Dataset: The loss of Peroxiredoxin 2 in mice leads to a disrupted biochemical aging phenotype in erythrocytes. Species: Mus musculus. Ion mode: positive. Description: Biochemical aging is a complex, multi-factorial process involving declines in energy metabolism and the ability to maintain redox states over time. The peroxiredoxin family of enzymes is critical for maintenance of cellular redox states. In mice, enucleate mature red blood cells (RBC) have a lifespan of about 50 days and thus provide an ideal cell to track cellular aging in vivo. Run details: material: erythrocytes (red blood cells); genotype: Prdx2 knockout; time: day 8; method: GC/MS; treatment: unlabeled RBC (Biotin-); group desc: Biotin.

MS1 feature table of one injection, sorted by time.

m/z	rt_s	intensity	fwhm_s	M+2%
86.1	435	1.1e5	2	-
169.2	435	1.1e5	1	-
57.1	435	9.6e4	1	-
83.1	435	8.7e4	1	-
139.1	435	8.1e4	1	-
115.0	435	7.8e4	2	-
135.1	435	7.2e4	2	-
59.1	435	7.2e4	2	-
72.1	435	3.8e5	1	-
69.1	435	3.7e5	1	-
140.1	435	2.6e5	1	-
96.1	435	2.1e5	2	-
97.8	435	2.0e5	2	-
70.1	435	1.9e5	1	-
68.1	435	1.8e5	1	-
281.3	435	1.7e5	2	-
177.2	435	1.5e5	2	-
162.2	435	1.5e5	1	-
148.1	435	1.4e5	2	-
55.1	435	1.4e5	2	-
163.1	435	1.3e5	1	-
78.1	435	1.2e5	1	-
149.1	435	1.2e5	1	-
280.7	435	1.1e5	2	-
84.2	435	9.8e4	2	-
95.1	435	9.7e4	2	-
119.4	435	8.5e4	1	-
145.3	435	8.4e4	2	-
170.1	435	8.3e4	2	-
54.2	435	8.2e4	1	-
71.2	435	7.8e4	2	-
168.3	435	7.4e4	1	-
109.2	435	1.0e5	1	-
133.1	435	8.2e4	3	-
112.1	436	7.7e4	2	-
72.4	437	1.7e5	3	-
100.0	437	7.3e4	3	-
58.2	437	1.7e5	2	-
209.2	437	7.6e4	3	-
373.1	438	3.7e5	1	-
374.2	438	1.6e5	1	-
375.2	438	9.0e4	1	-
133.0	438	7.4e4	3	-
299.1	438	7.3e4	3	-
191.1	438	9.3e4	6	-
373.3	438	1.5e5	2	-
86.2	439	1.6e5	3	-
269.2	440	1.1e5	2	-
255.0	440	8.2e4	1	-
270.1	440	1.9e5	1	7
72.0	440	1.2e5	1	-
148.2	440	7.2e4	8	-
86.1	442	2.4e5	2	-
181.2	442	1.1e5	1	-
96.1	442	8.3e4	2	-
57.0	443	7.4e4	2	-
57.3	443	8.8e4	2	-
197.2	443	7.9e4	1	-
244.3	444	8.6e4	1	-
133.1	444	8.0e4	4	-
125.2	445	2.1e5	2	-
56.1	445	1.5e5	2	-
96.0	445	1.0e5	2	-
146.5	445	8.9e4	1	-
191.0	445	1.1e5	4	-
76.0	446	7.7e4	1	-
281.2	447	1.1e5	5	-
206.3	447	8.9e4	4	-
148.0	447	7.9e4	2	-
248.2	447	8.9e4	2	-
146.6	448	1.7e5	2	-
96.3	448	7.2e4	2	-
58.1	449	9.5e4	2	-
118.2	449	7.9e4	1	-
72.3	450	2.2e5	2	-
191.1	450	8.5e4	2	-
146.1	450	8.1e4	1	-
227.2	450	7.4e4	2	-
96.2	450	1.1e5	1	-
241.4	450	9.8e4	1	-
267.2	451	7.0e4	1	-
206.3	451	7.0e4	2	-
148.3	451	8.4e4	3	-
137.2	451	7.9e4	2	-
294.2	452	1.4e5	1	-
74.1	452	1.3e5	2	-
189.2	452	9.4e4	1	-
76.0	452	7.4e4	3	-
209.1	452	8.8e4	2	-
133.1	452	7.8e4	3	-
56.1	452	1.1e5	1	-
149.0	453	8.6e4	1	-
148.1	454	7.7e4	2	-
221.0	454	7.6e4	2	-
72.1	455	1.1e5	6	-
71.7	456	9.1e4	4	-
232.3	456	7.7e4	1	-
86.2	457	1.0e5	2	-
193.2	457	7.2e4	2	-
252.1	459	1.2e5	1	-
209.1	459	9.2e4	4	-
146.5	459	1.8e5	1	-
120.0	459	7.6e4	3	-
206.6	460	1.8e5	1	-
174.1	460	7.0e4	2	29
146.1	460	1.7e5	2	-
70.0	460	9.5e4	1	-
230.2	460	1.1e5	1	-
188.2	460	8.7e4	1	-
163.0	461	1.9e5	1	6
133.1	464	9.4e4	1	-
70.9	465	4.0e5	1	-
58.1	465	1.5e5	1	-
124.2	465	1.1e5	2	-
198.3	465	7.2e4	1	-
69.8	465	7.1e4	2	-
72.1	465	3.4e5	1	-
71.3	465	2.7e5	2	-
341.0	465	7.7e4	2	-
280.5	466	1.0e5	1	-
281.2	466	3.8e5	1	17
74.2	466	1.3e5	2	-
69.0	466	1.3e5	2	-
221.2	466	9.8e4	2	-
146.4	469	3.7e5	2	-
131.2	469	1.0e5	1	-
86.2	469	9.3e4	3	-
132.9	469	9.0e4	1	-
59.1	469	1.2e5	3	-
96.1	469	8.3e4	3	-
250.3	469	7.4e4	1	-
119.0	470	1.1e5	1	-
84.1	470	7.8e4	1	-
103.1	470	1.5e5	1	-
56.1	470	1.5e5	2	-
221.0	470	1.2e5	1	-
51.1	470	1.0e5	1	-
76.2	470	1.0e5	2	-
58.1	470	9.3e4	3	-
67.0	470	7.2e4	1	-
77.0	470	3.7e5	1	-
133.2	470	3.1e5	1	-
78.1	470	2.8e5	1	-
65.1	470	2.6e5	1	-
283.0	470	2.2e5	1	-
265.1	470	2.1e5	1	-
168.2	470	2.0e5	1	-
369.2	470	1.9e5	1	-
69.1	470	1.7e5	1	-
308.1	470	1.6e5	1	28
267.2	470	1.5e5	1	-
189.4	470	1.3e5	2	-
79.3	470	1.3e5	2	-
117.0	470	1.2e5	1	-
70.1	470	1.1e5	2	-
370.2	470	1.1e5	1	-
89.1	470	1.0e5	2	-
279.2	470	9.2e4	1	-
115.1	470	9.1e4	2	-
120.0	470	8.2e4	1	-
167.6	470	8.2e4	2	-
64.2	470	8.0e4	1	-
287.1	470	7.7e4	1	-
285.1	470	2.8e5	1	-
280.2	470	2.6e5	1	-
208.1	470	2.0e5	2	-
353.2	470	1.6e5	1	-
104.0	470	1.5e5	2	-
221.3	470	1.4e5	1	-
55.1	470	1.2e5	1	-
286.1	470	1.1e5	1	-
145.5	470	1.1e5	2	-
249.1	470	9.6e4	2	-
78.9	470	8.8e4	2	-
269.2	470	8.3e4	1	25
134.1	470	8.3e4	2	-
66.1	470	7.2e4	4	-
206.0	471	1.2e5	1	-
205.5	472	7.6e4	2	-
170.2	472	1.5e5	1	-
145.8	473	1.2e5	2	-
76.1	473	1.1e5	1	-
133.1	473	3.1e5	2	-
245.2	473	2.7e5	1	11
191.1	473	2.4e5	1	-
190.2	473	1.9e5	1	-
179.0	473	1.5e5	2	-
221.2	473	1.5e5	1	-
175.1	473	1.3e5	1	-
101.0	473	1.1e5	1	-
143.2	473	9.7e4	1	-
59.1	473	9.6e4	1	-
131.0	473	9.3e4	2	-
58.1	473	9.2e4	2	-
307.0	473	8.6e4	1	-
263.2	473	8.1e4	1	-
70.1	473	7.8e4	1	-
145.0	473	7.4e4	3	-
217.1	473	7.4e4	1	-
192.2	473	7.3e4	1	-
55.1	473	2.5e5	1	-
189.3	473	1.7e5	1	-
146.2	473	1.5e5	1	-
193.1	473	1.1e5	1	-
265.2	473	1.1e5	1	-
188.2	473	8.3e4	2	-
51.1	473	7.1e4	1	-
71.3	474	9.9e4	2	-
76.6	475	1.1e5	2	-
146.2	476	9.9e4	1	-
191.2	479	1.0e5	2	-
85.9	480	8.0e4	3	-
146.7	480	1.9e5	3	-
86.2	480	1.1e5	2	-
115.1	481	8.4e4	1	-
96.1	483	8.0e4	2	-
131.1	485	1.1e5	1	-
102.2	485	7.8e4	2	-
91.1	485	7.2e4	1	-
160.2	485	7.2e4	1	-
178.8	485	7.1e4	1	-
194.0	485	2.4e5	1	-
208.1	485	2.0e5	1	-
193.2	485	1.9e5	1	-
180.1	485	1.8e5	1	-
76.1	485	1.1e5	2	-
192.1	485	1.0e5	1	-
132.2	485	9.3e4	1	-
104.0	485	9.3e4	1	-
178.0	485	7.2e4	1	-
194.6	485	2.9e5	1	-
71.2	485	9.1e4	1	-
298.1	485	8.6e4	2	-
130.9	485	7.8e4	2	-
206.4	487	1.0e5	4	-
132.1	487	1.6e5	2	-
217.0	487	1.3e5	1	-
229.2	487	1.0e5	3	-
133.1	488	4.0e5	1	-
117.1	488	3.8e5	1	22
217.4	488	2.8e5	2	-
99.2	488	2.8e5	1	-
149.1	488	2.7e5	1	-
216.2	488	2.6e5	1	-
70.0	488	2.5e5	1	-
59.1	488	2.3e5	1	-
306.1	488	2.1e5	1	-
142.1	488	2.1e5	1	-
146.2	488	2.1e5	4	-
131.1	488	2.0e5	1	-
130.0	488	1.8e5	1	-
189.2	488	1.7e5	1	-
292.3	488	1.5e5	1	-
115.1	488	1.5e5	1	-
163.2	488	1.4e5	1	-
190.2	488	1.2e5	1	-
191.1	488	9.7e4	1	-
71.0	488	9.1e4	1	-
172.2	488	8.9e4	1	-
57.0	488	8.9e4	1	-
129.2	488	8.5e4	2	-
205.3	488	8.3e4	2	-
116.3	488	8.0e4	1	-
349.3	488	7.8e4	1	-
143.2	488	7.8e4	1	-
221.2	488	7.5e4	2	-
58.1	488	1.7e5	1	-
128.1	488	1.2e5	2	-
173.9	488	1.0e5	1	-
56.2	488	9.3e4	2	-
145.1	488	7.8e4	2	-
176.2	488	1.7e5	2	-
86.4	488	8.4e4	2	-
84.2	489	7.5e4	2	-
68.2	489	7.2e4	1	-
148.1	489	3.2e5	1	-
149.1	489	1.8e5	1	-
140.0	489	1.5e5	1	-
145.6	489	1.2e5	1	-
70.1	489	9.4e4	1	-
228.3	489	8.6e4	1	-
121.2	489	7.6e4	2	-
112.0	489	7.5e4	1	-
154.2	490	3.0e5	2	-
59.1	490	2.1e5	1	-
58.1	490	1.9e5	2	-
69.0	490	1.3e5	2	-
66.1	490	1.2e5	3	-
55.0	490	1.1e5	1	-
131.1	490	9.0e4	2	-
121.5	490	7.7e4	2	-
214.2	490	7.6e4	2	-
131.9	490	7.5e4	2	-
67.1	490	7.2e4	2	-
206.2	490	7.6e4	6	-
76.5	491	1.0e5	2	-
209.1	491	1.1e5	6	-
191.1	493	8.8e4	2	-
86.1	493	7.9e4	2	-
130.3	493	7.3e4	2	-
314.2	493	1.9e5	2	-
171.3	493	7.5e4	1	-
170.3	493	7.1e4	2	-
146.2	494	7.2e4	2	-
447.2	494	1.6e5	1	-
77.3	494	8.6e4	2	-
146.9	495	2.8e5	1	-
280.7	497	1.1e5	1	-
221.2	497	1.4e5	1	-
146.6	498	1.4e5	2	-
69.1	498	1.1e5	4	-
294.6	498	7.3e4	2	-
76.0	498	7.3e4	2	-
206.6	498	1.8e5	2	-
295.2	498	1.8e5	1	-
294.2	498	1.1e5	2	-
110.0	498	1.0e5	2	-
264.3	498	8.5e4	2	-
279.2	498	8.2e4	1	-
296.3	498	7.8e4	2	-
86.2	498	3.1e5	2	4
263.3	498	2.6e5	1	-
58.2	498	1.2e5	2	-
262.6	498	9.2e4	1	-
111.1	498	7.4e4	2	-
281.1	498	1.1e5	8	-
96.1	499	7.3e4	4	-
614.2	499	9.2e4	1	-
146.6	501	1.7e5	2	-
209.2	502	1.5e5	2	-
58.1	502	9.7e4	2	-
195.2	502	3.4e5	1	4
77.0	502	1.6e5	4	-
100.1	503	8.8e4	2	-
205.3	503	7.5e4	3	-
115.0	503	2.7e5	1	-
218.2	503	7.1e4	1	-
117.1	503	7.1e4	1	-
148.2	504	9.3e4	2	-
221.2	504	8.1e4	2	-
143.2	504	7.8e4	1	-
86.1	504	1.2e5	1	-
72.6	504	1.4e5	2	-
206.3	504	1.1e5	3	-
72.1	505	1.2e5	6	-
95.9	506	8.5e4	1	-
117.1	506	7.4e4	1	-
148.1	506	8.0e4	2	-
146.7	508	2.2e5	2	-
260.3	509	1.3e5	1	-
72.3	509	1.2e5	3	-
74.1	509	7.3e4	2	-
148.1	510	8.1e4	1	-
149.2	510	9.0e4	2	-
203.2	511	7.1e4	1	-
129.2	511	1.3e5	1	-
299.2	511	1.3e5	1	11
116.1	511	8.5e4	1	-
115.1	512	8.4e4	2	-
205.4	512	8.3e4	2	-
58.2	513	1.1e5	1	-
223.2	513	1.0e5	1	-
69.1	513	1.0e5	4	-
110.3	513	7.8e4	1	-
193.1	513	7.3e4	3	-
96.1	514	8.9e4	1	-
109.2	514	7.9e4	1	-
77.0	515	1.5e5	3	-
206.7	516	2.1e5	3	-
71.7	516	7.2e4	2	-
86.2	516	1.8e5	2	-
86.1	519	7.9e4	1	-
191.1	520	9.2e4	2	-
299.4	520	8.8e4	1	-
370.1	520	7.9e4	1	-
298.9	520	2.1e5	1	10
369.1	520	1.7e5	1	-
217.1	520	8.6e4	1	-
211.1	521	1.6e5	3	-
56.1	522	8.6e4	1	-
212.2	522	2.2e5	2	-
213.1	522	8.4e4	2	-
207.2	522	4.0e5	2	-
206.6	523	1.0e5	3	-
66.2	523	7.9e4	1	-
221.3	524	7.7e4	1	-
145.2	525	1.0e5	2	-
281.2	526	1.4e5	2	-
221.1	526	8.4e4	2	-
206.0	526	8.3e4	2	-
355.2	526	1.0e5	1	-
267.1	526	9.8e4	1	-
208.1	526	1.4e5	3	-
140.9	528	8.5e4	1	-
348.4	528	7.2e4	1	-
102.1	528	1.3e5	1	-
69.1	528	1.3e5	2	-
191.1	528	1.2e5	2	-
115.3	528	9.0e4	1	-
146.2	528	8.6e4	2	-
